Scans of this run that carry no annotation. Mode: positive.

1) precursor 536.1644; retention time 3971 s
109.1015 2
111.1174 2
123.1173 3
149.0452 37
167.0557 12
200.2013 5
221.0844 8
223.0636 9
225.0437 2
239.0954 5
281.0517 53
297.0839 2
299.0623 100
326.9669 2
341.0183 7
344.9773 13
359.0293 15
415.0374 53
492.5515 2
503.1087 6

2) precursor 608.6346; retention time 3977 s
267.2575 5
296.2922 7
309.3010 6
323.3804 8
342.4220 3
356.4142 5
548.7197 3
550.6215 5
551.4939 3
552.4752 24
562.7029 9
572.7360 5
573.7067 11
576.7639 4
578.9314 3
580.8690 3
590.1289 11
590.7837 100
591.7147 45

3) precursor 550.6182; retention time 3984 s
97.1014 8
284.2955 17
294.3162 95
296.3317 100
298.3107 15
300.3266 28
532.5834 87

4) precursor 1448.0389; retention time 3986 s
490.3606 5
575.6252 11
577.6760 12
599.5102 6
601.6899 10
751.9336 6
818.7834 9
827.7246 6
843.4961 7
845.5513 18
847.5580 53
848.5338 11
849.5481 45
851.8264 8
853.6730 41
854.6781 16
855.5278 33
856.5773 9
859.9803 7
871.5616 54
873.6559 100
874.9204 10
875.5930 34
881.7753 9
899.5836 8
1100.2135 8
1193.8243 11
1219.9843 6
1300.3210 6
1358.3020 5
1387.6759 7
1388.4105 9
1404.4574 10
1413.3491 5
1416.3508 6
1430.4121 10

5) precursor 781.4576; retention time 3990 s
184.1336 3
340.0520 14
389.4780 44
390.4609 2
392.4127 4
393.4684 3
407.4474 100
408.3430 3
640.8107 5
656.8716 9
657.8568 5
720.8484 2
721.7098 13
722.7247 11
723.7986 3
725.8000 14
745.9434 5
746.8828 5
762.8362 11
763.9883 41
764.6599 22

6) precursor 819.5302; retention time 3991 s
184.0447 15
185.1184 2
322.0204 14
445.5201 56
463.5082 100
634.7545 7
758.8065 2
759.9077 3
760.6884 4
761.8195 2
787.6895 2
801.0333 13
801.9320 19
802.5831 19

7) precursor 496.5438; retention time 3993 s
184.1618 3
240.2386 13
283.2418 4
296.3713 13
297.3027 3
436.4636 6
437.3275 3
438.3998 4
439.3192 4
440.3022 30
441.3453 6
461.4958 3
478.5568 100
479.5524 62

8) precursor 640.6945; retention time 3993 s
368.8504 2
370.3947 4
584.5941 3
591.7744 3
604.6991 12
605.7983 24
621.4257 3
622.7737 100
623.7725 10

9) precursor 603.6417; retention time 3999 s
137.1654 3
151.1328 5
163.1573 3
165.1789 4
179.1750 3
193.2484 3
207.2230 3
265.2914 27
267.2752 4
321.3551 9
323.3318 4
337.3742 3
351.3550 8
365.4325 4
379.3970 3
421.4572 4
435.4721 6
449.4306 3
477.5648 6
501.6792 4
505.4100 5
519.6324 8
527.6634 4
529.6342 12
533.7235 4
543.5843 4
545.6964 16
546.6780 3
547.6107 5
557.6785 3
561.6850 10
567.6860 9
571.6720 4
584.8886 7
585.7493 100
586.6735 11

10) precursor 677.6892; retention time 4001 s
239.2682 3
353.4279 2
366.4420 3
393.3633 3
407.4865 2
505.5424 3
522.7277 3
546.6235 10
547.6121 3
549.7172 2
577.7632 2
590.0333 5
591.0176 2
591.8404 3
599.7266 3
601.4446 2
603.6417 4
615.7699 4
617.0132 2
617.7347 19
618.7107 5
619.7203 7
620.6371 3
621.6663 14
630.7358 3
631.7958 4
632.9557 3
641.7677 20
642.7704 8
643.7762 4
645.7755 8
649.8062 8
658.8135 7
659.7733 100
660.8346 33
661.6767 7

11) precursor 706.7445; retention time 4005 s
183.9635 33
369.4268 4
392.4094 3
422.4303 3
557.6744 2
565.6954 5
566.5886 3
574.6180 2
579.5134 4
580.4630 19
581.4315 3
590.7353 2
604.9515 2
618.7711 3
619.6768 3
629.7909 2
630.6646 3
643.7628 5
645.0073 2
646.6204 14
647.6205 3
648.6562 11
650.7460 3
651.5673 2
659.9366 2
660.7910 4
661.7903 3
663.9291 3
664.8396 3
670.9630 7
671.8542 6
672.8483 4
674.8228 5
687.9100 8
688.8129 100
689.7622 57

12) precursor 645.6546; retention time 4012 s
165.1472 3
267.3321 3
281.2571 4
295.3042 3
305.3167 2
309.2963 4
323.3209 6
337.3563 5
351.3933 7
365.3804 6
379.4425 8
389.4404 3
393.4383 8
407.4591 10
421.4799 8
435.4990 8
459.4922 3
463.5045 12
477.5243 10
491.5899 8
505.6163 10
519.6268 10
529.6279 6
533.7068 9
543.6481 6
547.6618 9
557.4789 3
561.6749 10
575.6813 6
585.6306 4
587.6435 9
589.7794 6
599.7478 5
609.7305 10
627.7313 100
628.7080 4

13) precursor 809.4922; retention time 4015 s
183.9965 2
340.0061 14
417.4489 51
435.4843 100
749.6631 4
750.6639 10
753.7445 4
791.1289 4
791.9617 14
792.6617 16

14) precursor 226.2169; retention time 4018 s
86.0774 52
100.0719 37
114.0187 2
123.1273 6
128.1304 2
135.9663 4
137.0901 2
141.1096 30
150.0773 30
155.0697 6
166.1250 38
167.1481 100
168.1365 8
169.1961 3
179.9991 7
184.1593 7
190.0864 2
192.1675 3
193.1685 3
194.2443 2
198.2291 3
208.1487 32
209.1811 18

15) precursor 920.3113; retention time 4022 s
125.0001 2
149.0450 35
167.0556 11
184.0734 100
207.0323 3
209.0117 2
221.0844 59
225.0430 54
227.0225 3
239.0949 37
281.0514 16
285.0097 2
295.1033 17
299.0620 32
313.1138 3
355.0699 8
359.0284 3
369.1220 6
550.5918 3

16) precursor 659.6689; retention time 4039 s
211.1127 4
225.1042 4
239.1474 5
253.1945 6
267.1931 7
281.2022 7
291.2182 3
295.2264 7
309.3446 7
323.3139 8
337.3571 8
351.3439 7
365.3155 9
379.3796 7
393.3568 9
407.3761 11
421.3712 10
435.4574 8
449.4608 9
463.4822 7
477.5074 7
491.5109 7
519.6714 8
533.5876 6
547.5413 6
561.6348 5
571.6063 7
575.6339 7
589.7173 6
599.6841 5
601.5718 10
603.6854 8
613.7389 7
623.7215 12
641.7063 100
642.6177 7

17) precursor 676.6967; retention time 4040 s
323.3095 2
354.4296 2
364.4407 3
392.4609 2
393.4169 2
410.4942 3
600.5908 2
602.8035 4
604.7631 4
615.8772 2
616.7075 4
617.7422 3
618.7117 6
620.7856 7
623.7386 3
630.8232 4
631.7111 2
632.8253 2
634.7500 3
640.8359 10
641.7441 20
643.7148 2
644.8506 15
648.8253 9
658.7184 96
659.7377 100
660.6566 4

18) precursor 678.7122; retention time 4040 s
338.3792 1
352.3942 21
353.3976 5
356.3897 3
357.3931 1
366.3740 22
367.3774 6
370.3692 1
660.7036 12
661.7067 8
678.7140 100

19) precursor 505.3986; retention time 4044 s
123.0991 7
139.0732 3
179.1712 3
195.2262 3
253.2541 5
265.1799 3
267.1561 4
271.1239 2
281.2661 9
283.1522 6
313.3243 3
321.3690 3
323.3350 3
325.3449 2
337.3835 4
373.3144 3
377.9921 3
392.4341 2
403.4205 4
405.4301 6
417.3401 7
418.7604 4
429.4364 5
431.4172 3
445.5234 3
447.4080 10
459.0439 3
460.8046 3
461.7534 3
463.7829 3
469.4815 10
477.6682 4
487.5725 100
488.4305 15
489.2942 4
496.8731 11

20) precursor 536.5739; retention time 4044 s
281.0411 18
503.1543 30
519.1562 100
520.2009 4

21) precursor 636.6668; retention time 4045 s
281.2739 4
296.3278 4
313.3741 7
337.3351 3
368.4286 4
523.7153 6
534.7563 2
548.8023 2
562.7416 3
564.7484 3
575.7784 2
576.6693 6
577.6321 3
578.7197 34
580.6840 6
583.7607 4
590.7668 42
591.6461 2
592.8448 5
593.8323 3
594.8531 7
600.8421 9
601.7692 19
602.7357 4
604.7712 4
606.7316 6
608.1688 3
609.1516 3
618.7344 100
619.7518 80
620.9227 3

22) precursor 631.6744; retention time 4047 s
151.0930 4
165.1833 2
179.1564 2
193.2070 3
309.3672 2
379.4580 6
431.3965 2
435.5148 3
449.4619 3
459.5021 2
477.6788 4
491.5580 3
505.6989 3
515.7217 2
518.7281 3
519.5850 4
543.5703 2
547.7078 5
555.5845 3
557.6861 3
561.6740 2
571.6895 6
573.6125 9
575.7087 6
585.7202 3
589.7150 3
595.7234 5
599.8317 41
613.7136 100
614.6997 8

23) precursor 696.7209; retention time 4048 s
311.3665 12
395.4886 2
440.5375 88
482.6542 3
538.8245 2
550.7990 5
551.7152 8
564.7686 9
565.7579 30
566.7230 3
579.7623 3
595.8225 4
605.9504 3
608.7655 4
611.7662 3
618.9066 2
620.8828 6
622.7504 4
625.8254 3
631.9281 5
633.8680 6
634.9132 5
636.6277 10
638.6656 6
640.6602 4
641.7140 3
643.7766 7
650.7864 5
660.5828 6
661.7326 10
662.9313 7
665.1066 3
668.8711 3
677.9102 13
678.8326 100
679.6674 30

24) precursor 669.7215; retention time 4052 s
524.7027 7
538.6862 69
552.6750 100
553.4234 4
606.7316 11
651.7281 2

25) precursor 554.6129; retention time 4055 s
535.8524 27
536.8137 3
554.6074 100

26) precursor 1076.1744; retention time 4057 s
268.3002 3
296.3316 7
524.5770 100
525.5807 49
538.5925 2
552.6083 100
553.6117 57

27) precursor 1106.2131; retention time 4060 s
296.3311 4
297.3350 3
552.6082 51
553.6115 100
554.6149 53

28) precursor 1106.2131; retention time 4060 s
552.8010 49
553.7432 100
554.6705 49
555.3812 2

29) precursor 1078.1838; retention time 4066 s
296.3315 5
297.3351 4
524.5769 51
525.5806 95
526.5840 45
552.6082 47
553.6115 100
554.6148 52

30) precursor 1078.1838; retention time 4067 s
524.6925 52
525.6820 86
526.6633 41
552.6948 53
553.7125 100
554.6774 50
555.5179 2
1078.1860 4

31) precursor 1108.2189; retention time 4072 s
296.3317 3
297.3354 5
552.6080 14
553.6113 65
554.6145 100
555.6177 66
556.6204 18

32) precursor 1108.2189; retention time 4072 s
552.7900 17
553.7809 65
554.7341 100
555.7131 66
556.7051 18

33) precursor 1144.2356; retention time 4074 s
517.4691 5
531.6729 5
542.6007 8
552.7981 35
569.6926 3
582.4856 4
592.8030 100
593.5947 4
639.5203 5
760.0706 13
777.1266 3
788.8948 5
792.8960 4
809.8683 5
810.8262 6
838.7937 4
876.0900 3
891.8311 4
892.8147 11
918.1469 3
961.7422 4
1042.0524 5
1043.3844 5
1056.1726 4
1068.1490 5
1070.2205 6
1070.8376 5
1082.1929 5
1083.1488 5
1084.1946 14
1086.4124 4
1112.2382 16
1113.0822 4
1121.1113 3
1126.2664 27
1127.1731 4

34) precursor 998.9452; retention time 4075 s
94.0532 6
121.9587 6
124.1215 6
164.1882 7
184.0736 100
213.8432 6
272.7037 6
312.7132 7
359.9465 7
406.2163 7
584.4481 7
610.2076 7
746.5116 33
747.5143 16
752.6107 7
799.3547 6
828.7888 8
980.9665 13

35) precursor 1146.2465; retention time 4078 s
300.3649 2
538.6005 3
552.6909 48
553.7010 4
594.0422 8
594.7852 100
608.8671 8
622.7974 3
759.8013 8
893.8218 4
1114.0096 8
1128.1803 15
1128.9923 4

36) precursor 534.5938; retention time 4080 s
296.6194 100

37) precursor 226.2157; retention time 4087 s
86.1135 49
100.1274 38
100.9351 3
122.1457 4
126.1606 3
136.0370 6
141.1284 37
142.0070 5
150.1303 27
154.1139 5
155.1780 8
166.1481 49
167.1834 100
170.1219 2
208.1105 45
209.2228 20

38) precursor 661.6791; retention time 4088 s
338.4167 2
360.4108 2
507.6620 2
535.5524 2
549.7842 2
561.7062 2
577.7791 3
585.7217 2
587.8331 3
591.7874 3
601.7410 7
603.7734 11
605.6706 5
611.8210 3
615.8132 2
617.7859 2
619.8457 5
625.7573 16
629.8436 6
642.9477 6
643.7805 100
644.7161 10

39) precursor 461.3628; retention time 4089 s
99.1270 24
113.1190 4
123.1141 5
137.0573 2
141.1059 65
148.9910 10
155.1361 48
167.1046 4
201.2149 3
209.0183 5
235.2582 3
237.2432 2
255.1887 7
269.1674 7
277.2349 2
289.2209 100
301.0462 3
303.1346 92
307.1656 40
308.0000 3
321.2185 31
329.3172 3
363.4398 3
367.2535 2
373.4216 3
387.3420 4
401.3479 8
403.3684 13
404.3478 3
405.3392 8
419.7327 4
423.4922 2
425.4178 5
443.3966 73
444.3469 10
452.8846 3

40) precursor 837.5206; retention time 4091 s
340.1068 12
445.5028 52
463.5001 100
464.4675 3
652.7192 3
654.7666 3
777.8038 6
778.7296 70
779.7793 3
780.7758 8
781.8083 5
819.0287 5
820.0242 15
820.6521 10

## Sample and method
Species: Homo sapiens
Instrument: LTQ Orbitrap Velos
Sample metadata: treatment: mock infection (control); time: 24 h; material: primary lung fibroblasts; method: lipidomics LC-MS/MS, HSST3 column, positive mode
Title: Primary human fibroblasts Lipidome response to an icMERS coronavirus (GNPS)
